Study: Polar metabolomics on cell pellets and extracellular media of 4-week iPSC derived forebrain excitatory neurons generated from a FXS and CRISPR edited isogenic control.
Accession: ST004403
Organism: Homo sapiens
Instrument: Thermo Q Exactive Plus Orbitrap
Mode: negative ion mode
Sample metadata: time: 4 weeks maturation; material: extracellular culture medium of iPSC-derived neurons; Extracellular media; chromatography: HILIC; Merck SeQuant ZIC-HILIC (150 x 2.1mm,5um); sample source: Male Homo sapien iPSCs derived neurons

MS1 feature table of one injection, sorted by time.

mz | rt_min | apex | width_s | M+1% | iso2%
167.833 | 7.35 | 2.1e5 | 13 | - | -
154.946 | 7.35 | 2.0e5 | 16 | - | -
211.931 | 7.35 | 1.9e5 | 14 | - | -
132.867 | 7.35 | 1.6e5 | 13 | - | -
212.928 | 7.35 | 1.4e5 | 10 | - | -
234.931 | 7.35 | 1.3e5 | 10 | - | -
372.045 | 7.35 | 9.2e4 | 9 | - | -
396.078 | 7.35 | 3.3e5 | 10 | 15 | -
311.912 | 7.35 | 2.6e5 | 14 | - | -
329.923 | 7.35 | 2.2e5 | 14 | - | -
288.909 | 7.37 | 7.0e5 | 14 | - | -
274.094 | 7.37 | 5.9e5 | 9 | 11 | 22
188.092 | 7.37 | 4.8e5 | 13 | - | -
248.114 | 7.37 | 3.0e5 | 10 | - | -
152.883 | 7.37 | 2.2e5 | 19 | - | -
150.886 | 7.37 | 2.1e5 | 20 | - | -
300.090 | 7.37 | 1.8e5 | 7 | - | -
103.002 | 7.37 | 1.5e5 | 7 | - | -
474.055 | 7.37 | 1.1e5 | 9 | 21 | -
259.921 | 7.37 | 1.1e5 | 14 | - | -
277.931 | 7.37 | 9.4e4 | 11 | - | -
396.866 | 7.37 | 8.8e4 | 6 | - | -
482.169 | 7.38 | 9.2e4 | 10 | 24 | -
200.094 | 7.40 | 7.2e5 | 14 | - | -
212.093 | 7.40 | 6.6e5 | 23 | - | -
138.030 | 7.40 | 6.1e5 | 61 | - | -
160.062 | 7.40 | 6.1e5 | 6 | - | -
174.078 | 7.40 | 4.9e5 | 14 | - | -
211.074 | 7.40 | 4.5e5 | 29 | - | -
241.084 | 7.40 | 4.2e5 | 3 | - | -
176.046 | 7.40 | 4.0e5 | 14 | - | -
226.073 | 7.40 | 3.8e5 | 4 | - | -
229.084 | 7.40 | 3.7e5 | 3 | - | -
162.030 | 7.40 | 3.6e5 | 14 | - | -
224.094 | 7.40 | 3.2e5 | 4 | - | -
218.104 | 7.40 | 2.9e5 | 24 | - | -
227.105 | 7.40 | 2.9e5 | 3 | - | -
246.099 | 7.40 | 2.9e5 | 3 | - | -
257.116 | 7.40 | 2.7e5 | 4 | - | -
267.100 | 7.40 | 2.7e5 | 4 | - | -
